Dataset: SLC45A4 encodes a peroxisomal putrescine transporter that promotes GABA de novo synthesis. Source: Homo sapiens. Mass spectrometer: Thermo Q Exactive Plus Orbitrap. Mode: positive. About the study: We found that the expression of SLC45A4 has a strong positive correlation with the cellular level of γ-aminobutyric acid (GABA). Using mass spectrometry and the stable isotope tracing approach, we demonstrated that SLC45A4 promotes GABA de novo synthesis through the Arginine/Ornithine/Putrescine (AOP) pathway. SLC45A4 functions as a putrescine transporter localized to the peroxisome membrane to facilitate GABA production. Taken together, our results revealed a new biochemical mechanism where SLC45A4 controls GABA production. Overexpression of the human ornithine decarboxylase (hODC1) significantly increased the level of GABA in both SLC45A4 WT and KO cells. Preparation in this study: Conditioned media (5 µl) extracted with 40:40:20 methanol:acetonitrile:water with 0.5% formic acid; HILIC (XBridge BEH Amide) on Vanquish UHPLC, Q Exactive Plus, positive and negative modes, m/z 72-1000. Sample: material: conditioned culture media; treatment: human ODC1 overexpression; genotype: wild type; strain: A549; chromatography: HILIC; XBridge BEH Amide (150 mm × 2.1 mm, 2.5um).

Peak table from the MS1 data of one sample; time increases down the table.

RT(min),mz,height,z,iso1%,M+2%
15.66,358.207,1.5e5,-,-,-
15.66,298.150,7.1e4,-,-,-
15.66,120.102,5.1e4,-,-,-
15.66,284.134,4.2e4,-,-,-
15.66,200.989,6.4e4,-,-,-
15.67,253.128,1.4e5,-,-,-
15.67,131.082,5.3e4,-,-,-
15.67,281.159,4.9e4,-,-,-
15.67,433.284,4.3e4,-,-,-
15.67,212.128,4.2e4,-,-,-
15.67,90.092,1.4e5,-,-,-
15.67,113.108,1.4e5,-,-,-
15.67,191.103,4.1e4,-,-,-
15.67,92.071,3.7e4,-,-,-
15.68,112.040,5.9e4,-,-,-
15.68,285.174,4.2e4,-,-,-
15.69,134.118,5.4e4,-,-,-
15.69,259.115,4.9e4,-,-,-
15.69,211.094,4.6e4,-,-,-
15.69,236.149,3.9e4,-,-,-
15.69,227.089,5.1e4,-,-,-
15.69,446.260,5.0e4,-,-,-
15.69,209.078,4.8e4,-,-,-
15.70,103.132,5.4e4,-,-,-
15.70,685.282,8.4e4,-,-,-
15.70,244.166,7.4e4,-,-,-
15.70,146.092,5.2e4,-,-,-
15.70,224.018,4.3e4,-,-,-
15.70,206.102,4.3e4,-,-,-
15.70,128.107,4.0e4,-,-,-
15.71,343.646,2.1e5,-,-,-
15.71,113.054,4.1e4,-,-,-
15.71,179.128,3.9e4,-,-,-
15.72,175.119,9.7e4,-,-,-
15.72,147.065,7.2e4,-,-,-
15.72,240.108,5.4e4,-,-,-
15.72,161.092,4.6e4,-,-,-
15.72,252.171,8.9e4,-,-,-
15.72,121.040,8.8e4,-,-,-
15.72,141.114,8.6e4,-,-,-
15.72,76.076,5.3e4,-,-,-
15.72,255.120,4.3e4,-,-,-
15.73,165.076,1.5e5,-,-,-
15.73,476.307,1.3e5,-,-,-
15.73,152.071,1.2e5,-,-,-
15.73,113.071,7.6e4,-,-,-
15.73,103.039,6.8e4,-,-,-
15.73,145.097,6.7e4,-,-,-
15.73,241.105,6.1e4,-,-,-
15.73,243.983,4.3e4,-,-,-
15.73,386.202,3.8e4,-,-,-
15.73,328.197,2.0e5,-,-,-
15.73,161.081,1.0e5,-,-,-
15.73,162.113,4.9e4,-,-,-
15.73,261.131,4.8e4,-,-,-
15.73,264.253,4.1e4,-,-,-
15.74,235.118,1.7e5,-,-,-
15.74,430.265,7.4e4,-,-,-
15.74,318.264,5.5e4,-,-,-
15.74,126.055,5.0e4,-,-,-
15.74,134.056,4.8e4,-,-,-
15.74,268.176,4.1e4,-,-,-
15.74,128.071,8.7e4,-,-,-
15.74,222.113,6.1e4,-,-,-
15.74,117.066,5.7e4,-,-,-
15.74,191.091,5.5e4,-,-,-
15.74,266.160,5.3e4,-,-,-
15.74,144.066,4.7e4,-,-,-
15.74,127.050,4.7e4,-,-,-
15.74,259.129,4.0e4,-,-,-
15.75,203.053,5.4e4,-,-,-
15.75,89.048,4.5e4,-,-,-
15.76,178.107,9.9e4,-,-,-
15.76,113.035,8.5e4,-,-,-
15.76,503.330,6.4e4,-,-,-
15.76,197.128,4.4e4,-,-,-
15.76,162.076,1.9e5,-,-,-
15.76,138.055,8.9e4,-,-,-
15.76,159.113,5.6e4,-,-,-
15.76,302.196,4.4e4,-,-,-
15.76,163.097,4.2e4,-,-,-
15.76,211.096,4.2e4,-,-,-
15.76,157.083,3.9e4,-,-,-
15.77,254.160,1.8e5,-,-,-
15.77,99.045,8.6e4,-,-,-
15.77,205.143,5.6e4,-,-,-
15.77,198.113,5.4e4,-,-,-
15.77,150.113,4.8e4,-,-,-
15.77,168.066,4.7e4,-,-,-
15.77,206.129,4.0e4,-,-,-
15.77,298.186,1.1e5,-,-,-
15.77,437.291,9.3e4,-,-,-
15.77,399.249,5.0e4,-,-,-
15.77,429.275,4.9e4,-,-,-
15.77,451.288,4.6e4,-,-,-
15.78,244.191,1.5e5,-,-,-
15.78,153.091,6.3e4,-,-,-
15.78,365.105,5.0e4,-,-,-
15.78,207.086,5.0e4,-,-,-
15.78,280.175,4.8e4,-,-,-
15.78,354.264,4.5e4,-,-,-
15.78,190.107,4.3e4,-,-,-
15.78,212.128,4.3e4,-,-,-
15.79,89.071,1.6e5,-,-,-
15.79,234.170,1.4e5,-,-,-
15.79,146.081,1.1e5,-,-,-
15.79,132.077,8.7e4,-,-,-
15.79,237.133,7.4e4,-,-,-
15.79,182.081,5.0e4,-,-,-
15.79,176.092,4.8e4,-,-,-
15.79,187.144,4.8e4,-,-,-
15.79,226.165,4.7e4,-,-,-
15.79,473.301,4.5e4,-,-,-
15.79,128.107,4.1e4,-,-,-
15.79,171.113,4.1e4,-,-,-
15.79,160.097,6.6e4,-,-,-
15.79,119.082,6.1e4,-,-,-
15.79,139.135,5.3e4,-,-,-
15.79,114.055,4.8e4,-,-,-
15.80,164.092,9.9e4,-,-,-
15.80,249.073,8.5e4,-,-,-
15.80,132.066,6.3e4,-,-,-
15.80,198.062,4.1e4,-,-,-
15.80,246.170,4.1e4,-,-,-
15.80,178.072,4.0e4,-,-,-
15.80,262.907,9.4e4,-,-,-
15.80,204.123,5.9e4,-,-,-
15.81,130.050,9.8e4,-,-,-
15.81,158.067,5.6e4,-,-,-
15.82,141.041,1.4e5,-,-,-
15.82,724.469,4.0e4,-,-,-
15.82,169.086,6.7e4,-,-,-
15.82,189.123,5.2e4,-,-,-
15.83,90.055,2.0e5,-,-,-
15.83,143.056,1.1e5,-,-,-
15.83,199.046,6.9e4,-,-,-
15.83,148.060,6.0e4,-,-,-
15.83,154.086,5.3e4,-,-,-
15.83,216.160,4.4e4,-,-,-
15.83,236.149,3.9e4,-,-,-
15.84,120.066,1.2e5,-,-,-
15.84,344.207,6.3e4,-,-,-
15.84,223.046,5.2e4,-,-,-
15.84,182.139,4.7e4,-,-,-
15.84,194.147,4.0e4,-,-,-
15.84,140.057,4.0e4,-,-,-
15.84,159.076,6.6e4,-,-,-
15.84,188.092,5.8e4,-,-,-
15.84,113.054,4.2e4,-,-,-
15.85,176.103,9.3e4,-,-,-
15.85,228.123,7.9e4,-,-,-
15.85,202.144,7.0e4,-,-,-
15.85,158.922,5.7e4,-,-,-
15.85,266.124,4.7e4,-,-,-
15.85,183.113,4.6e4,-,-,-
15.85,173.092,4.1e4,-,-,-
15.85,276.196,3.7e4,-,-,-
15.86,460.312,1.0e5,-,-,-
15.86,145.061,7.4e4,-,-,-
15.86,195.114,7.3e4,-,-,-
15.86,187.108,3.9e4,-,-,-
15.86,107.071,1.2e5,-,-,-
15.86,186.113,8.8e4,-,-,-
15.86,429.275,4.8e4,-,-,-
15.86,194.139,3.8e4,-,-,-
15.87,147.076,1.7e5,-,-,-
15.87,193.107,1.3e5,-,-,-
15.87,174.113,1.2e5,-,-,-
15.87,131.045,1.2e5,-,-,-
15.87,222.062,1.0e5,-,-,-
15.87,459.304,8.9e4,-,-,-
15.87,88.040,8.6e4,-,-,-
15.87,300.892,7.6e4,-,-,-
15.87,240.925,5.7e4,-,-,-
15.87,437.792,4.8e4,-,-,-
15.87,184.097,4.7e4,-,-,-
15.87,139.075,3.8e4,-,-,-
15.89,138.030,5.7e4,-,-,-
15.89,250.057,4.5e4,-,-,-
15.89,85.040,7.6e4,-,-,-
15.90,158.056,5.5e4,-,-,-
15.90,240.990,4.2e4,-,-,-
15.90,336.202,4.2e4,-,-,-
15.90,220.118,6.2e4,-,-,-
15.91,210.097,1.1e5,-,-,-
15.91,227.175,4.1e4,-,-,-
15.92,227.212,5.0e4,-,-,-
15.92,120.102,4.6e4,-,-,-
15.92,278.211,4.2e4,-,-,-
15.92,213.160,3.8e4,-,-,-
15.92,117.030,5.3e4,-,-,-
15.93,106.050,7.2e4,-,-,-
15.93,181.122,3.8e4,-,-,-
15.93,114.067,5.8e4,-,-,-
15.93,211.133,4.5e4,-,-,-
15.93,173.080,4.2e4,-,-,-
15.93,259.129,4.2e4,-,-,-
15.94,322.186,1.4e5,-,-,-
15.94,327.201,4.5e4,-,-,-
15.94,207.159,4.3e4,-,-,-
